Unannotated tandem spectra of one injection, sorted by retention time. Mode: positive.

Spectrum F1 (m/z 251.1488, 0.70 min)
98.0603:6
110.0730:4
125.0698:13
141.1073:5
154.0709:4
167.1151:22
174.0972:5
191.1354:6
193.0968:4
194.1256:5
195.1123:100
198.1246:6
198.9320:5
223.1513:5

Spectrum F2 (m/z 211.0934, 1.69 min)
83.0567:9
84.0647:7
110.0732:25
133.0635:10
154.0671:13
159.0918:8
165.1132:7
167.0600:8
168.0661:100
176.9738:8
182.0965:7
183.0883:40
185.0950:7
196.0648:50

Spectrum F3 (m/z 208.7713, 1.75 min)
81.0418:17
82.0548:8
93.0192:8
95.0526:7
110.0716:57
140.0496:7
144.0760:6
165.1295:10
168.0685:100
179.0659:8
183.0930:24
184.0645:7
190.0270:8
196.0594:59

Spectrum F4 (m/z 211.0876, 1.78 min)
110.0736:9
118.0508:6
129.0429:5
138.1275:6
141.0544:11
142.0631:7
157.0721:6
168.0680:100
169.0708:22
181.0700:6
183.0908:68
184.0930:6
196.0623:66
197.0659:11

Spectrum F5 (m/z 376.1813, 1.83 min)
125.0689:52
135.0931:11
147.1139:13
153.0964:23
155.1166:16
181.0598:32
185.0603:11
212.0886:18
229.1541:41
233.1204:11
239.1379:43
294.1781:20
312.1907:100
313.1906:28

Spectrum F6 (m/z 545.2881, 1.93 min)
70.0630:12
74.0611:12
119.0774:9
147.0802:12
167.1507:8
175.0627:13
199.1000:9
215.1370:57
230.1129:100
244.1283:23
283.1048:12
298.1609:9
316.1862:8
339.0603:9

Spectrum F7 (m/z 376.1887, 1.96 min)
125.0676:23
136.0773:8
153.0989:33
155.0800:40
181.1021:10
183.0741:14
211.0754:8
229.1528:49
230.1518:13
239.1379:45
267.1427:21
294.1782:20
312.1919:100
313.2029:14

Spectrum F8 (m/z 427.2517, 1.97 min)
112.0751:8
126.0485:10
157.0702:9
162.0642:8
183.1443:29
191.0477:8
200.1038:9
206.1357:9
211.1408:12
215.1386:18
217.1181:64
225.1414:8
244.1322:14
314.1725:100

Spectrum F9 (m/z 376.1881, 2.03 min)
136.0787:25
153.1003:16
155.0830:16
183.0714:21
195.1131:20
219.0757:18
229.1470:27
233.0903:16
239.1413:14
279.1318:30
294.1854:15
295.1858:17
306.1224:14
312.1895:100

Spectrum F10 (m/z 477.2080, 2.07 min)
124.0386:13
151.0627:11
185.0961:13
201.1330:10
214.0516:19
215.1358:9
221.1045:25
229.1527:100
238.1102:10
244.0903:9
249.0884:14
263.0590:10
346.1508:11
378.1231:15

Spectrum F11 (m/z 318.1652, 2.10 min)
147.1165:13
153.1047:31
159.0895:14
160.0775:58
173.1237:12
215.1300:13
217.1324:17
227.1202:34
244.1627:21
255.1099:22
256.1134:12
270.9293:12
300.1703:100
301.1763:16

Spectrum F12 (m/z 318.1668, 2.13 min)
120.0802:36
125.0722:21
130.0642:15
147.1128:30
153.1046:13
176.1128:12
181.0943:13
203.1205:12
226.1539:13
227.1180:49
244.1646:36
255.1138:15
300.1710:100
301.1764:31

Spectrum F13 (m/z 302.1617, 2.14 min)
70.0646:43
72.0834:19
73.0880:12
84.0472:14
130.0472:58
136.0762:76
147.0788:19
169.1324:100
197.1272:52
227.1004:45
233.1282:82
234.1283:13
244.1243:36
245.1251:19

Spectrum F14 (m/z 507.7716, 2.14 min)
110.0709:54
155.0957:25
167.1178:25
191.0814:40
208.1044:28
213.1217:24
217.1174:100
266.1234:43
314.1659:81
328.6822:31
345.1707:27
346.1485:38
363.1774:72
474.2127:44

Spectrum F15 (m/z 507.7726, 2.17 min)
110.0708:15
155.0902:24
191.0800:24
217.1185:100
237.1162:16
266.1228:45
314.1698:83
328.1784:30
345.1643:30
346.1545:25
363.1739:51
473.2259:19
474.2099:37
491.2346:17

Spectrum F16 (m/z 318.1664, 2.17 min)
70.0627:12
120.0822:20
125.0708:13
126.0559:12
147.1149:13
153.0982:26
181.0968:15
199.1132:13
217.1283:16
227.1179:54
244.1645:39
255.1112:28
300.1697:100
301.1725:26

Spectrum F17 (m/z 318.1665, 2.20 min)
84.0813:21
102.0884:13
120.0833:25
125.0666:23
153.1010:30
181.0958:18
197.1246:11
217.1312:17
227.1190:63
244.1647:27
255.1176:20
282.1632:13
300.1700:100
301.1688:36

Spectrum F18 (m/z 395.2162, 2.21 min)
110.0713:58
120.0811:14
155.0915:49
181.0944:29
211.1441:15
217.1152:37
225.1414:18
249.0940:84
266.1208:100
267.1224:26
339.2010:14
345.1606:15
363.1702:19
393.2077:29

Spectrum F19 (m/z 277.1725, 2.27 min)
70.0649:100
84.0436:39
86.0957:77
98.0592:27
130.0491:37
137.0701:18
147.0748:49
151.1217:20
169.1324:51
183.1494:74
197.1292:22
211.1418:79
227.1053:16
264.2083:16

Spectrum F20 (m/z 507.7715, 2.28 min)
110.0653:18
195.1101:14
217.1154:100
218.1197:20
233.0970:23
246.1264:18
247.1244:19
314.1715:80
327.1510:16
337.1897:16
345.1656:15
346.1614:15
363.1794:22
474.1979:19

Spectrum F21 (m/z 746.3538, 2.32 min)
147.1126:24
167.0797:16
195.0762:13
217.1311:76
226.1555:24
244.1638:100
245.1680:11
259.0732:22
260.0793:12
356.1209:16
488.2780:17
682.3554:34
683.3585:11
746.3570:60

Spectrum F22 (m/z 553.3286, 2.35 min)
70.0658:6
147.0729:12
183.1498:16
211.1432:21
212.1047:10
213.0900:18
227.1017:6
229.1537:19
230.1138:100
231.1094:6
244.1303:65
245.1197:11
309.1497:6
343.1954:7

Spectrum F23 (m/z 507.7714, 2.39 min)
126.0557:13
155.0915:24
180.1167:17
181.0980:17
208.1036:16
217.1176:100
235.1180:17
266.1288:21
314.1745:42
328.1663:24
346.1522:24
363.1718:36
474.2113:56
476.2620:19

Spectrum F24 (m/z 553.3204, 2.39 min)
86.1011:9
167.0849:10
183.1507:25
195.0761:13
211.1465:18
212.1012:31
217.1288:10
229.1531:100
244.1282:69
245.1132:30
309.1455:11
326.2088:12
345.1911:12
440.2422:19

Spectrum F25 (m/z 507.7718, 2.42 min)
155.0905:18
182.0982:17
217.1181:100
235.1237:16
237.1099:22
245.0947:17
266.1240:27
314.1710:53
328.1627:39
346.1477:32
363.1777:46
392.1623:21
473.2245:34
474.2136:42

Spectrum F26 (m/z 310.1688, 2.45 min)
70.0645:40
84.0789:23
104.0521:23
120.0804:44
129.1004:13
130.0843:18
147.1137:42
181.1051:10
217.1304:30
218.1364:14
226.1526:10
244.1649:100
245.1426:11
300.1630:10

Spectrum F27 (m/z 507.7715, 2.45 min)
110.0712:37
191.0817:46
197.1194:28
217.1189:100
218.1210:28
226.1214:29
235.1197:35
266.1246:42
314.1728:70
328.1624:42
328.6834:29
346.1593:46
363.1776:73
473.2291:33

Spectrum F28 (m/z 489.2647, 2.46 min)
86.0964:16
116.0719:21
120.0812:35
136.0737:59
183.1480:59
211.1415:88
212.1468:16
229.1447:18
233.1299:100
234.1303:19
245.1289:36
261.1244:75
279.1314:54
376.1873:32

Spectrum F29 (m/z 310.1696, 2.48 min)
70.0639:37
84.0793:16
104.0522:19
120.0809:60
121.0820:10
129.1006:16
130.0834:15
147.1113:59
148.1130:11
217.1324:82
218.1319:10
226.1532:18
244.1657:100
300.1715:23

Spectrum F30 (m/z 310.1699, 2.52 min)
70.0639:35
104.0498:14
120.0805:48
129.1025:12
130.0882:22
147.1131:54
181.0968:8
209.1281:12
217.1329:46
218.1376:8
226.1544:21
227.1181:12
244.1659:100
300.1716:15

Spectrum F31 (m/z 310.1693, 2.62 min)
70.0646:12
84.0817:20
120.0829:40
129.1064:12
147.1107:23
152.0720:16
153.1017:15
209.1296:21
217.1349:36
226.1525:42
244.1658:100
245.1528:12
300.1741:37
301.1765:11

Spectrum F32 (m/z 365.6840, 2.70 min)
70.0691:14
84.0472:15
120.0811:21
122.0589:15
129.1037:32
147.1119:66
167.0809:100
168.0860:23
211.1385:17
217.1316:30
244.1657:84
245.1635:21
260.1275:13
277.1440:14

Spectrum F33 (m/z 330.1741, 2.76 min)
70.0634:44
84.0416:11
120.0820:36
141.1031:27
169.0945:100
183.1115:15
199.1172:16
217.1329:53
225.1222:12
227.1029:11
245.1297:17
270.1618:26
271.1581:17
298.1505:31

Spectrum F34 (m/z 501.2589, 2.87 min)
136.0745:22
155.0817:34
183.1476:20
204.1399:15
213.0865:27
217.1311:33
230.1149:100
233.1293:30
245.1261:17
252.1356:18
261.1194:19
301.1873:11
337.2218:23
338.2259:12

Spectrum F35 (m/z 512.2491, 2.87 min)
120.0838:18
136.0763:42
155.0735:12
183.1491:14
217.1317:100
218.1297:12
229.1532:19
230.1073:11
245.1287:25
261.1234:17
268.1559:12
359.1977:25
382.1738:20
502.2670:16

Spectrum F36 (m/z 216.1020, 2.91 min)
117.0579:14
159.0681:20
162.0549:29
170.0605:17
172.0751:33
175.0592:17
182.1022:19
183.0678:28
184.0782:23
185.0778:16
186.0503:16
198.0906:100
199.0942:25
216.1051:51

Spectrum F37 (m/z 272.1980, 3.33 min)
149.0685:10
155.0417:10
156.1071:15
159.0676:38
168.0583:9
172.0690:9
175.1216:10
183.1834:11
184.0724:9
186.0861:13
230.1807:9
247.0345:11
270.1875:25
272.1989:100

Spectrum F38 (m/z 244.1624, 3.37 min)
158.0645:37
159.0657:100
160.0698:56
172.0669:32
174.0942:25
177.0672:24
183.0715:21
184.0708:50
185.0691:21
186.0780:50
188.0553:20
214.0812:23
229.0992:24
242.1518:37

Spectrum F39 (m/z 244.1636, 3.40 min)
144.0455:11
146.0600:11
147.0657:12
159.0692:54
160.0710:6
173.0781:14
174.0522:8
184.0684:13
186.0566:7
198.0893:7
200.1039:8
212.1086:7
216.0910:9
244.1670:100

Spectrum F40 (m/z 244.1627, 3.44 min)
158.0563:20
159.0690:55
160.0697:12
175.0710:17
176.0656:13
183.0627:19
184.0745:15
186.0936:14
187.0862:12
197.0766:18
202.0832:12
216.1002:12
242.1530:18
244.1643:100

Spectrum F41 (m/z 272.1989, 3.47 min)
146.0490:11
147.0599:12
159.0712:35
160.0742:8
168.0801:11
172.0770:15
174.0522:8
175.0609:14
177.0587:9
184.0703:24
185.0785:24
228.1354:17
270.1878:40
272.2001:100

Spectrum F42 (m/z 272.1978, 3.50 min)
142.0785:9
147.0633:6
158.0623:7
159.0661:43
162.0480:7
168.0803:9
172.0789:18
175.0604:16
184.0766:13
185.0789:14
186.0862:17
228.1256:7
270.1842:39
272.2009:100

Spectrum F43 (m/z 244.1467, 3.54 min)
105.0365:9
128.0602:11
159.0649:100
160.0719:10
162.0562:29
172.0782:33
174.0780:12
175.0663:20
183.0676:9
184.0764:22
185.0865:18
186.0811:9
187.0563:8
198.0892:12

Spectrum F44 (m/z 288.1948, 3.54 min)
130.0588:9
158.0590:10
159.0670:69
162.0537:14
172.0722:32
173.0781:11
175.0612:15
184.0728:40
185.0922:14
186.0860:23
198.0942:13
270.1903:27
286.1793:37
288.1953:100

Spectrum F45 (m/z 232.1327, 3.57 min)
133.0563:5
146.0556:6
147.0642:17
159.0629:3
173.0950:4
175.0622:47
176.0741:5
185.0692:4
186.0939:10
188.0737:7
189.0735:10
200.0679:5
230.1404:6
232.1296:100

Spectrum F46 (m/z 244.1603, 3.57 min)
142.1166:8
146.0622:18
158.0594:11
159.0659:100
160.0661:14
162.0763:7
172.0771:24
173.0782:14
177.0598:8
184.0714:30
186.0597:6
200.0648:9
226.1125:7
242.1545:22

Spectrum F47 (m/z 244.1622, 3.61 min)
82.0721:7
105.0299:13
146.0601:19
153.0561:6
158.0589:14
159.0673:100
160.0680:6
172.0750:40
175.0605:30
180.1679:6
184.0751:39
185.0859:12
186.0599:18
242.1544:23

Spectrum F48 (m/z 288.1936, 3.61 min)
144.0426:16
146.0582:33
159.0675:76
172.0753:42
174.0542:17
175.0640:23
184.0723:57
186.0779:22
188.0676:19
198.0884:23
270.1827:30
271.1913:16
286.1782:53
288.1946:100

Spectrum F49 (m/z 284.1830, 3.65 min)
144.0376:20
158.0562:34
159.0661:100
160.0790:23
172.0736:63
175.0653:40
184.0785:47
185.0823:22
186.0552:34
198.0896:80
199.0950:31
240.1306:22
258.9975:23
268.1652:22

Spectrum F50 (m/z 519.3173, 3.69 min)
148.0584:4
159.0706:5
162.0558:4
258.1497:15
259.1512:7
260.1633:100
261.1637:19
262.1665:4
278.1524:4
311.0597:4
311.1721:4
351.1370:5
411.1068:4
472.2354:5

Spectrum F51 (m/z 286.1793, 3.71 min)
130.0660:29
143.0755:14
146.0595:20
158.0581:30
159.0657:65
162.0561:37
172.0759:38
175.0609:30
184.0754:78
186.0545:38
198.0928:40
226.1214:19
270.1834:50
286.1792:100

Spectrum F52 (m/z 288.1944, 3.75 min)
158.0565:12
159.0666:23
175.0613:15
183.0703:8
184.0733:27
185.0778:11
186.0671:8
198.0899:23
212.1119:8
268.1664:9
270.1833:32
271.1852:9
286.1786:50
288.1935:100

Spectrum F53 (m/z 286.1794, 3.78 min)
130.0577:19
159.0679:73
160.0703:15
172.0791:29
173.0768:17
175.0593:14
184.0749:100
186.0575:21
188.0749:24
198.0930:31
212.1047:15
224.1001:14
270.1868:27
286.1789:90

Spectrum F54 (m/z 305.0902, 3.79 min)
91.0533:7
122.0518:8
146.0623:8
159.0662:26
160.0661:7
175.0568:11
176.0640:9
183.0714:6
188.0727:12
198.0890:7
244.2873:9
286.1779:100
287.1900:22
289.1885:7

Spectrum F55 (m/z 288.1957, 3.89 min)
158.0606:16
159.0681:81
160.0726:18
162.0559:22
172.0757:18
173.0830:11
175.0613:11
176.0662:10
184.0740:34
198.0930:24
270.1856:100
271.1927:12
286.1834:50
288.1943:80

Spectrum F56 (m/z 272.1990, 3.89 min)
146.0569:3
158.0567:4
159.0668:43
160.0699:7
172.0771:19
173.0793:9
175.0634:7
184.0747:21
185.0843:17
186.0909:7
187.0961:3
198.0906:7
270.1863:31
272.2017:100

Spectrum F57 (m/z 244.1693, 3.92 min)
130.0656:5
146.0592:3
147.0619:3
159.0660:53
160.0783:4
168.0797:4
172.0739:34
173.0791:11
175.0629:9
184.0759:17
185.0843:11
188.0706:3
242.1535:11
244.1691:100

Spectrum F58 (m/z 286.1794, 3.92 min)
158.0565:37
159.0655:72
160.0764:26
162.0588:19
172.0781:15
173.0770:15
175.0606:17
183.0704:26
184.0756:45
186.0853:23
198.0910:44
199.0951:20
226.1196:22
286.1822:100

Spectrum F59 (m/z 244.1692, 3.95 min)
130.0659:3
158.0580:3
159.0667:66
160.0695:5
168.0786:3
172.0745:27
173.0798:4
184.0755:37
185.0814:12
186.0839:6
242.1529:21
244.1691:100

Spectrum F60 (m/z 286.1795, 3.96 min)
130.0641:13
158.0598:23
159.0677:60
162.0504:16
172.0748:18
175.0622:37
184.0775:17
185.0838:16
188.0695:19
198.0907:54
226.1253:14
240.1405:16
284.1984:12
286.1754:100

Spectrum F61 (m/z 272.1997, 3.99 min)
158.0588:2
159.0679:33
160.0697:4
168.0795:3
172.0749:20
173.0802:4
175.0620:2
184.0744:23
185.0826:18
186.0897:6
198.0895:4
199.0980:2
270.1836:39
272.2014:100

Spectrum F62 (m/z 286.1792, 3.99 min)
158.0606:14
159.0667:80
160.0781:17
162.0541:33
172.0756:30
175.0651:30
183.0679:18
184.0751:52
186.0880:29
188.0717:18
198.0906:54
199.0979:13
240.1309:12
286.1816:100

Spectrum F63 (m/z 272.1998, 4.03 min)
158.0614:4
159.0673:50
160.0713:7
168.0775:4
172.0747:26
173.0790:8
175.0641:4
184.0759:34
185.0832:16
186.0868:12
198.0900:7
212.1082:3
270.1838:52
272.2011:100

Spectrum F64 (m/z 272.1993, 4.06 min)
158.0645:2
159.0672:46
160.0710:8
168.0849:2
172.0759:11
173.0820:4
175.0613:7
176.0700:2
184.0731:18
185.0828:10
186.0938:5
198.0898:4
270.1868:34
272.2002:100

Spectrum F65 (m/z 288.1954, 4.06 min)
146.0630:7
158.0577:6
159.0663:37
160.0682:7
162.0556:8
172.0751:12
175.0613:14
184.0745:15
185.0780:6
186.0817:8
198.0896:7
199.0928:6
286.1800:27
288.1955:100

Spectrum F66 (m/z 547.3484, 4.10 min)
159.0638:6
162.0498:5
175.0677:7
240.1306:6
260.1623:100
261.1692:21
272.2023:9
286.1817:60
287.1816:14
288.1961:56
289.1991:20
303.0295:6
319.9019:6
523.4616:6

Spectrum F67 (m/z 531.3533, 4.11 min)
260.1637:73
261.1624:10
262.1703:6
270.1842:100
271.1940:20
272.1992:61
273.2016:6
274.1773:10
289.0041:3
301.1241:3
358.1957:3
496.2616:3
528.3177:5

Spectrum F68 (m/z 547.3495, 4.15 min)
136.0727:6
162.0559:9
189.0704:6
260.1640:52
261.1703:14
272.1976:12
273.1970:11
286.1798:48
287.1750:10
288.1938:100
289.1991:12
290.1684:13
291.1784:8
379.1587:9

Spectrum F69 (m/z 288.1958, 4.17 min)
159.0685:35
160.0751:7
162.0549:9
172.0735:10
175.0628:18
176.0699:6
184.0734:23
185.0800:7
186.0871:13
188.0702:7
198.0911:11
270.1845:5
286.1800:35
288.1955:100

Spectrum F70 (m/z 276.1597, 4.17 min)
146.0585:4
147.0670:11
159.0672:32
162.0546:5
172.0720:8
175.0608:42
176.0629:7
178.0474:4
186.0900:6
188.0722:10
202.0844:9
273.1973:5
274.1808:100

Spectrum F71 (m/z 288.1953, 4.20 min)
158.0579:11
159.0677:56
160.0715:9
162.0554:18
172.0756:17
175.0616:32
183.0696:7
184.0746:20
185.0831:7
186.0809:11
188.0713:8
198.0913:23
286.1799:20
288.1945:100

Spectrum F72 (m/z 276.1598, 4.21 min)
146.0600:9
147.0631:12
159.0670:32
160.0713:9
162.0562:12
175.0619:80
176.0647:9
186.0932:10
188.0682:12
202.0857:9
242.1522:7
273.2011:8
274.1802:100
276.1613:8

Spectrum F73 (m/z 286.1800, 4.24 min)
158.0589:14
159.0660:69
162.0544:28
172.0725:22
175.0633:30
183.0683:17
184.0756:42
185.0797:14
186.0769:9
188.0708:13
198.0904:36
199.0928:10
212.1064:7
286.1797:100

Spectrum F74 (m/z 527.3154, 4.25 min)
244.1680:3
256.1643:4
260.1607:7
270.1844:100
271.1841:7
272.2038:18
284.6864:4
357.1886:9
381.2599:10
527.3186:8

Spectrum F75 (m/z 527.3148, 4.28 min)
185.0866:10
211.1303:6
248.1483:6
256.1711:7
258.1839:10
261.1980:5
270.1855:100
271.1829:16
272.1978:14
357.1919:14
381.2568:18
425.1713:6
442.1476:9
527.3195:34

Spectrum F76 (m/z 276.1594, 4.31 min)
146.0578:8
147.0697:6
159.0677:17
160.0673:7
172.0745:10
175.0611:72
176.0629:11
186.0909:4
188.0704:15
202.0876:10
273.2057:10
274.1811:100
276.1624:14

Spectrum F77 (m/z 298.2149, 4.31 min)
159.0677:42
172.0750:42
173.0818:6
174.0607:4
183.0629:4
184.0793:17
186.0917:4
188.0729:5
198.0952:8
199.0954:5
200.1039:4
211.0980:6
296.2018:20
298.2151:100

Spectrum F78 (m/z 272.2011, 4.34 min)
158.0634:1
159.0674:37
160.0722:4
168.0798:3
172.0752:21
173.0801:4
175.0593:2
184.0745:28
185.0804:12
186.0885:4
198.0893:2
270.1855:42
272.2010:100

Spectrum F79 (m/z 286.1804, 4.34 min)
158.0582:20
159.0667:70
162.0540:26
172.0738:26
174.0546:9
175.0611:33
183.0681:11
184.0750:37
185.0786:14
186.0793:15
188.0692:10
198.0904:59
284.1996:10
286.1790:100

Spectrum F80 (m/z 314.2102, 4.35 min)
98.9730:10
159.0661:24
160.0710:12
172.0739:28
174.0520:18
175.0647:16
184.0712:36
185.0776:12
212.1021:14
213.1587:11
224.1095:18
296.1985:12
312.2002:12
314.2096:100

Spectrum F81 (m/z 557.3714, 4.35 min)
184.0817:6
185.0804:9
197.0766:6
270.1855:100
271.1815:18
272.2007:94
273.2018:20
275.1735:18
284.2080:8
286.1772:76
287.1834:34
288.1916:32
289.1854:6
298.2177:6

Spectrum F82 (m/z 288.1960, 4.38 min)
158.0592:8
159.0666:41
160.0711:5
162.0537:16
172.0740:12
175.0618:14
183.0667:5
184.0724:13
186.0864:10
188.0703:5
198.0903:14
199.0941:4
286.1788:30
288.1957:100

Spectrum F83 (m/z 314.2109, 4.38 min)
144.0452:10
146.0518:9
158.0578:18
159.0647:57
172.0742:34
175.0625:33
176.0675:16
183.0758:11
184.0757:23
186.0768:9
188.0637:12
203.0901:9
256.2862:11
314.2104:100

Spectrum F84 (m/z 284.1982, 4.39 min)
158.0589:20
159.0661:61
172.0757:35
175.0635:22
183.0663:35
184.0740:100
186.0582:22
188.0692:17
198.0895:91
199.0983:15
212.1096:20
240.1395:19
268.1680:15
284.1977:30

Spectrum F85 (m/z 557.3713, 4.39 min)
176.0590:4
245.1744:7
268.1924:5
270.1844:100
271.1859:30
272.1993:93
273.2015:12
274.1837:7
284.2006:7
286.1795:54
287.1809:13
288.1949:46
289.1964:16
298.2374:5

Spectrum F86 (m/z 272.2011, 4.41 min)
159.0681:35
160.0724:4
168.0796:2
172.0751:19
173.0808:3
174.0840:1
175.0632:2
184.0756:25
185.0818:11
186.0877:7
198.0909:2
270.1863:35
272.2013:100

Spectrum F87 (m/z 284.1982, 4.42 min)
146.0600:28
158.0591:28
159.0677:85
162.0558:25
172.0737:60
174.0506:28
175.0628:32
176.0714:20
183.0677:21
184.0754:80
186.0576:30
198.0909:100
199.0957:15
212.1063:23

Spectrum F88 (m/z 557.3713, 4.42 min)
159.0664:7
165.1707:3
172.0758:4
270.1855:100
271.1891:22
272.2004:69
273.1984:10
284.1981:5
285.2069:4
286.1792:41
287.1897:6
288.1950:43
289.1972:9
298.2149:5

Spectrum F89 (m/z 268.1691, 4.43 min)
159.0667:26
160.0718:3
168.0807:11
172.0748:21
184.0743:100
185.0828:34
186.0908:11
198.0914:8

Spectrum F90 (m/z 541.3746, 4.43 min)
270.1860:100
271.1901:16
272.1987:85
273.2060:13
286.1806:5

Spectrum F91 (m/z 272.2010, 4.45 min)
146.0594:1
159.0687:41
160.0717:4
168.0805:3
172.0757:23
173.0807:4
175.0618:4
184.0760:28
185.0825:13
186.0894:5
198.0912:3
199.0978:1
270.1869:40
272.2026:100

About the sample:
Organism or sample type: Pseudomonas aeruginosa
Mass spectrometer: microTOF LC
Strain: PA14
Genotype: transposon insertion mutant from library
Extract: ethyl acetate/methanol
Study: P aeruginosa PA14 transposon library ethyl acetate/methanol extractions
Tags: proteomics
